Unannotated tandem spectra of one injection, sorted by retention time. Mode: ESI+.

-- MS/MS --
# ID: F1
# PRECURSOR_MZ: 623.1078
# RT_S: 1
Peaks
mz[289.9771]=5
mz[331.9944]=11
mz[352.0020]=9
mz[394.0186]=23
mz[414.0274]=13
mz[416.0237]=13
mz[456.0428]=17
mz[458.0399]=5
mz[476.0512]=24
mz[478.0477]=37
mz[540.0735]=90
mz[541.0737]=10
mz[558.0860]=28
mz[623.1085]=100

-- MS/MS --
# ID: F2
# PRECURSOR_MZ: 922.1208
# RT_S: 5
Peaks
mz[242.0263]=5
mz[336.8846]=9
mz[341.8731]=5
mz[547.8781]=7
mz[577.8780]=5
mz[622.1037]=13
mz[644.1019]=10
mz[644.1338]=8
mz[922.1280]=100

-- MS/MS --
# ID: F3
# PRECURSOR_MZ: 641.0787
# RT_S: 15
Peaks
mz[229.9833]=22
mz[305.2337]=24
mz[394.0264]=25
mz[451.8096]=24
mz[537.7905]=20
mz[537.9671]=20
mz[582.0840]=26
mz[598.7853]=19
mz[602.0937]=100
mz[641.0844]=29

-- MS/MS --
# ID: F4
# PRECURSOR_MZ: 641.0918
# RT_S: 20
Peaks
mz[298.8607]=26
mz[337.8684]=23
mz[376.0104]=19
mz[389.0352]=27
mz[409.8083]=19
mz[527.6772]=19
mz[533.1486]=21
mz[540.7805]=25
mz[602.0914]=100
mz[608.8126]=24
mz[630.6849]=21

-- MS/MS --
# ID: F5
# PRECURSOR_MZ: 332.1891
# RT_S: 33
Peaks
mz[105.0462]=46
mz[106.0509]=7
mz[139.8413]=6
mz[149.0760]=100
mz[150.0791]=10
mz[239.8923]=9
mz[277.9106]=7
mz[287.9232]=7
mz[301.9267]=5
mz[314.9090]=6

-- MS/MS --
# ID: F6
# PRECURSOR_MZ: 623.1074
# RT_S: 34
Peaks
mz[289.9788]=5
mz[331.9940]=11
mz[352.0018]=7
mz[394.0194]=19
mz[414.0267]=13
mz[416.0237]=11
mz[456.0433]=17
mz[458.0411]=5
mz[476.0518]=18
mz[478.0482]=29
mz[540.0714]=86
mz[541.0732]=11
mz[558.0850]=25
mz[623.1081]=100

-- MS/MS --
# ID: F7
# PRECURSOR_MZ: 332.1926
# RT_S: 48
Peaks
mz[97.1121]=4
mz[105.0467]=20
mz[149.0424]=7
mz[149.0767]=100
mz[150.0779]=11
mz[163.0602]=6
mz[204.9672]=9
mz[226.9573]=4
mz[231.0894]=5
mz[239.8959]=5
mz[258.8962]=5
mz[273.8957]=6
mz[277.0193]=7
mz[315.9339]=4

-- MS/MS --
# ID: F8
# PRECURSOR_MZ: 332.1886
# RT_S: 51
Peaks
mz[105.0472]=43
mz[149.0771]=100
mz[149.1437]=8
mz[150.0800]=28
mz[233.0247]=7
mz[265.0499]=7
mz[304.8664]=6
mz[312.9682]=6

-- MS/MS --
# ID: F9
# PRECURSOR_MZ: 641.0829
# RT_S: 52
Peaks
mz[370.8058]=17
mz[515.8528]=25
mz[525.7587]=17
mz[540.0849]=21
mz[579.2708]=17
mz[602.0894]=100
mz[638.0611]=22

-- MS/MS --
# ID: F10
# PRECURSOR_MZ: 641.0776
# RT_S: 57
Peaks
mz[350.1637]=35
mz[399.1225]=46
mz[562.0912]=33
mz[602.0952]=100

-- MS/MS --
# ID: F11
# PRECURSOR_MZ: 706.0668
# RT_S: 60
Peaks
mz[518.0701]=7
mz[538.0670]=4
mz[540.0744]=6
mz[562.0873]=7
mz[582.0865]=19
mz[602.0966]=100
mz[603.0998]=10
mz[622.1055]=4
mz[644.0911]=6
mz[670.0739]=5
mz[686.0553]=9
mz[688.0928]=7
mz[690.0856]=17
mz[706.0659]=63

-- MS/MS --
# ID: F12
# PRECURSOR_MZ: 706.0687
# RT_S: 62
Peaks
mz[540.0781]=8
mz[582.0873]=22
mz[602.0928]=100
mz[603.0997]=14
mz[604.1022]=6
mz[622.1063]=6
mz[644.0922]=8
mz[686.0645]=12
mz[688.0904]=8
mz[690.0899]=21
mz[691.0934]=6
mz[692.1022]=5
mz[704.0693]=6
mz[706.0673]=98

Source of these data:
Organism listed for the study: Colostethus panamansis
Instrument: maXis
This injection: extract: ethyl acetate; medium: R2A broth; setting: dorsal skin
Project: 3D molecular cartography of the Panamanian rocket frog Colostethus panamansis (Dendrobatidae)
